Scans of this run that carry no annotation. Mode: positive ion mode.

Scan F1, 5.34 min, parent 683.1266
331.0812 100
332.1080 13
507.1225 7
73.0315 6
349.0457 5
507.0869 5

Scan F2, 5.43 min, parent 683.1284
331.0797 100
332.0862 24
507.1132 12
508.1211 6
333.1292 5
488.0772 5
333.0888 5
292.8644 4

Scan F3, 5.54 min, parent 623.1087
271.0615 100
163.0412 38
325.0960 28
272.0639 16
447.0951 14
479.0978 9
317.0612 9
447.1464 7
269.1424 5
85.0372 4

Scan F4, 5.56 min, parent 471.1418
163.0394 100
85.0278 36
71.0489 24
129.0548 19
207.1355 13
325.1074 10
164.0438 10
123.0684 6
122.0786 6
217.1009 5
149.1675 5
147.0686 5
97.0240 4

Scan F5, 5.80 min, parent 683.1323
331.0849 100
332.0960 20
507.1058 16
329.0793 6
650.8893 5

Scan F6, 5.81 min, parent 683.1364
331.0810 100
683.1452 44
332.0851 26
507.1092 16
508.1090 7

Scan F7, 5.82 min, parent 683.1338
331.0821 100
683.1395 52
332.0838 17
507.1126 14
333.0836 5
508.1112 4
508.1492 4

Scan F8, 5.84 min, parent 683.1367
331.0828 100
332.0833 19
507.1136 14
508.1244 5

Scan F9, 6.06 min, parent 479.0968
163.0410 100
317.0660 64
325.0831 11
318.0754 9
164.0411 8
319.0671 6
145.0332 5
97.0284 4
326.0938 4
71.0180 4

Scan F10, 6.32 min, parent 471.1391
163.0385 100
85.0281 21
164.0450 12
325.0944 8
71.0505 7
203.0942 6
129.0553 5

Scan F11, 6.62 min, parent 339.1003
177.0551 100
145.0281 33
178.0609 22
97.0252 10
85.0264 6
118.0344 6
146.0297 5
117.0365 5

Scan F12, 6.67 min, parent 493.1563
177.0535 100
339.1094 24
178.0565 13
195.0614 5
145.0263 5
340.1141 4
321.0931 4

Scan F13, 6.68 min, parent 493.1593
177.0553 100
339.1059 26
178.0589 11
97.0246 8
145.0305 7
340.1041 6
317.1084 4

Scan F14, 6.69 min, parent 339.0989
177.0559 100
145.0305 36
178.0598 13
117.0340 7

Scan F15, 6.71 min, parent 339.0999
177.0557 100
145.0284 29
178.0593 12
97.0283 9
146.0338 4

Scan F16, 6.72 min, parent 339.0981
177.0548 100
145.0291 27
178.0587 11
97.0274 8
117.0353 4

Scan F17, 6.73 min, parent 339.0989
177.0555 100
145.0277 34
178.0589 12
97.0284 8
117.0303 5
85.0293 4

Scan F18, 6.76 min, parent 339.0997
177.0550 100
145.0302 28
178.0590 11
97.0285 7
149.0636 4

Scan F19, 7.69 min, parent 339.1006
177.0544 100
145.0285 19
178.0605 11

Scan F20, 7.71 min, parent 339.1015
177.0565 100
145.0279 44
178.0553 14
97.0283 11
146.0304 9
149.0619 5
195.0648 5
85.0295 5

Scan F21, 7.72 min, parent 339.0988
177.0557 100
145.0302 38
178.0597 10
97.0321 6
99.0473 5
85.0268 5

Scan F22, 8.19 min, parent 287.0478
109.1257 100

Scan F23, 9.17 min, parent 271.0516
153.0213 100
197.1744 22
220.1968 21

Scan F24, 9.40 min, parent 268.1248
147.0455 100
105.0715 44
119.0481 36
148.0469 11
91.0550 9
81.0700 7
101.0594 7
133.1100 5
106.0723 5
77.0347 5
103.0554 5
124.1184 4

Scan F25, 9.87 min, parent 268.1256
147.0442 100
105.0695 55
148.0470 10
119.0503 7
91.0526 5
106.0723 5
175.9693 4

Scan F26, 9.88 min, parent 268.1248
147.0436 100
105.0709 53
119.0484 21
148.0484 9
65.0374 5
91.0523 5
103.0545 5

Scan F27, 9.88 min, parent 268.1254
147.0449 100
105.0705 59
119.0476 18
148.0493 11
79.0537 6
106.0709 6
91.0537 5
77.0388 4

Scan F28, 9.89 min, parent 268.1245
147.0453 100
105.0697 57
119.0523 10
148.0510 7
106.0789 4

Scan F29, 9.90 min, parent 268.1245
147.0445 100
105.0705 53
119.0515 20
148.0476 11
91.0558 5
106.0726 5

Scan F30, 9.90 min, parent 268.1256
147.0444 100
105.0708 48
119.0497 18
106.0754 7
79.0525 5
91.0556 4

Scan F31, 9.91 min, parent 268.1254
147.0454 100
105.0708 44
119.0502 13
79.0533 7
91.0535 7
106.0738 6
148.0462 5

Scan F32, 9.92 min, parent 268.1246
147.0443 100
105.0705 65
119.0476 14
148.0472 10
106.0732 5

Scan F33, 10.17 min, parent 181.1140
93.0705 100
107.0869 70
121.1009 38
135.1219 32
105.0704 32
91.0552 27
95.0848 21
163.1100 19
81.0703 18
121.0647 18
125.0616 18
79.0552 17
119.0863 15
69.0703 14
77.0381 13
145.1021 13
67.0551 11
107.0468 10
139.0775 9
122.0678 9
83.0503 8
125.1123 8
120.0889 7
109.1015 7
123.0873 6
105.0462 6
111.0812 6
122.1061 6
163.1447 6
97.0651 6
122.1399 5
73.0391 5
69.0330 5

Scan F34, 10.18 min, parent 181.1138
93.0699 100
135.1175 98
107.0861 91
163.1108 53
121.1030 44
79.0538 41
105.0690 37
95.0860 34
91.0546 30
119.0850 24
81.0685 23
121.0639 22
139.0763 17
69.0693 16
145.1071 13
77.0389 11
108.0940 11
122.1074 11
67.0577 11
83.0487 11
123.0824 10
95.0484 9
94.0747 9
125.0614 7
109.1061 7
130.0799 7
107.0502 6
103.0557 6
119.0545 6
72.0552 5
111.0519 5
136.1199 5
148.0930 5
141.9570 5
120.0936 5

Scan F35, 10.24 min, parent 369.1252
135.0450 100
165.0551 29
151.0762 17
136.0465 10
339.1167 9
187.0836 5

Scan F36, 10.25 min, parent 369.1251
135.0451 100
165.0508 18
136.0476 16
151.0772 9
189.0947 8
340.1444 6
339.1315 5
149.0228 5

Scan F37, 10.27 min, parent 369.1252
135.0435 100
369.1280 14
165.0604 13
136.0457 12
339.1238 12
151.0737 9
189.0886 7
166.0773 7
340.1056 4

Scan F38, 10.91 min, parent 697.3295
317.2127 100
205.0848 77
481.2530 22
517.2775 18
335.2207 17
318.2179 15
206.0931 11
518.2927 11
299.2106 11
300.2043 7
201.0824 6
191.0679 5
336.2319 5
482.2596 5
183.0689 5

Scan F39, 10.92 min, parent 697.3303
317.2102 100
205.0882 52
335.2204 36
517.2820 25
299.1989 24
318.2148 21
206.0886 18
481.2520 16
183.0630 14
518.2834 13
205.1794 8
191.0720 8
336.2372 7
482.3548 7
499.2785 6
219.0957 6
319.2148 6
463.2440 5
163.0590 4
261.1454 4

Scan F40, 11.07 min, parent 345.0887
312.0612 100
330.0738 97
331.0731 54
284.0735 51
331.1177 16
313.0647 13
315.0508 11
285.0583 10
175.1518 9
192.0602 9
301.0691 9
271.1703 9
197.0587 9
285.1291 9
185.0759 8

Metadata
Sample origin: Eremophila subfloccosa
MS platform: micrOTOF-Q II
Study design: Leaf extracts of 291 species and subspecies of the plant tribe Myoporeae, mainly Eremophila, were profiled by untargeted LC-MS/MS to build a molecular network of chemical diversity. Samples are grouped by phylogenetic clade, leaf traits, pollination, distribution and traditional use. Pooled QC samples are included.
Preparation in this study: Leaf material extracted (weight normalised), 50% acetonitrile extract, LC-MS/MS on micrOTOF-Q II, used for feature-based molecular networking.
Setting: eremean
Material: leaf extract
Phylogenetic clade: h14
Study: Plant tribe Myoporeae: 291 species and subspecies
